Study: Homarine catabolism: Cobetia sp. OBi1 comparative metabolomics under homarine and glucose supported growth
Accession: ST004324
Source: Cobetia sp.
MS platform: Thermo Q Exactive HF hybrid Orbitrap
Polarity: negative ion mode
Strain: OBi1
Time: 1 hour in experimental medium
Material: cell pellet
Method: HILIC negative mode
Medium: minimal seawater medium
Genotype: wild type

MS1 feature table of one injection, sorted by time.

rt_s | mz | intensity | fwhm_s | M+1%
1143 | 392.864 | 2.8e4 | 5 | -
1143 | 200.057 | 2.8e4 | 7 | -
1144 | 61.001 | 1.8e5 | 7 | -
1144 | 205.094 | 9.7e4 | 32 | -
1144 | 212.019 | 4.9e4 | 5 | -
1144 | 182.109 | 3.9e4 | 21 | -
1144 | 158.046 | 3.8e4 | 11 | -
1144 | 135.067 | 3.1e4 | 43 | -
1147 | 61.017 | 2.0e5 | 9 | -
1147 | 127.896 | 3.5e4 | 86 | -
1148 | 212.237 | 3.3e4 | 11 | -
1148 | 135.035 | 2.8e4 | 31 | -
1149 | 211.914 | 2.8e4 | 4 | -
1149 | 146.096 | 2.7e4 | 50 | -
1151 | 97.028 | 2.7e4 | 23 | -
1152 | 122.035 | 2.1e5 | 9 | -
1152 | 93.019 | 5.0e4 | 9 | -
1153 | 107.043 | 1.7e5 | 124 | -
1153 | 89.013 | 6.7e4 | 8 | -
1153 | 138.030 | 6.3e4 | 20 | -
1153 | 254.920 | 3.2e4 | 26 | -
1153 | 176.046 | 3.1e4 | 37 | -
1154 | 183.067 | 3.7e4 | 57 | -
1154 | 162.078 | 3.2e4 | 7 | -
1154 | 142.040 | 3.2e4 | 29 | -
1154 | 158.072 | 2.9e4 | 26 | -
1154 | 132.019 | 2.7e4 | 18 | -
1154 | 176.941 | 2.7e4 | 24 | -
1154 | 176.082 | 2.7e4 | 23 | -
1155 | 224.915 | 3.4e4 | 125 | -
1155 | 107.037 | 3.3e4 | 22 | -
1155 | 151.039 | 3.0e4 | 67 | -
1156 | 61.027 | 5.3e4 | 66 | -
1156 | 228.089 | 3.0e4 | 17 | -
1157 | 93.020 | 4.6e4 | 9 | -
1157 | 203.057 | 3.4e4 | 7 | -
1157 | 195.906 | 3.1e4 | 24 | -
1157 | 158.035 | 2.9e4 | 14 | -
1157 | 334.896 | 2.8e4 | 17 | -
1158 | 139.975 | 2.9e4 | 27 | -
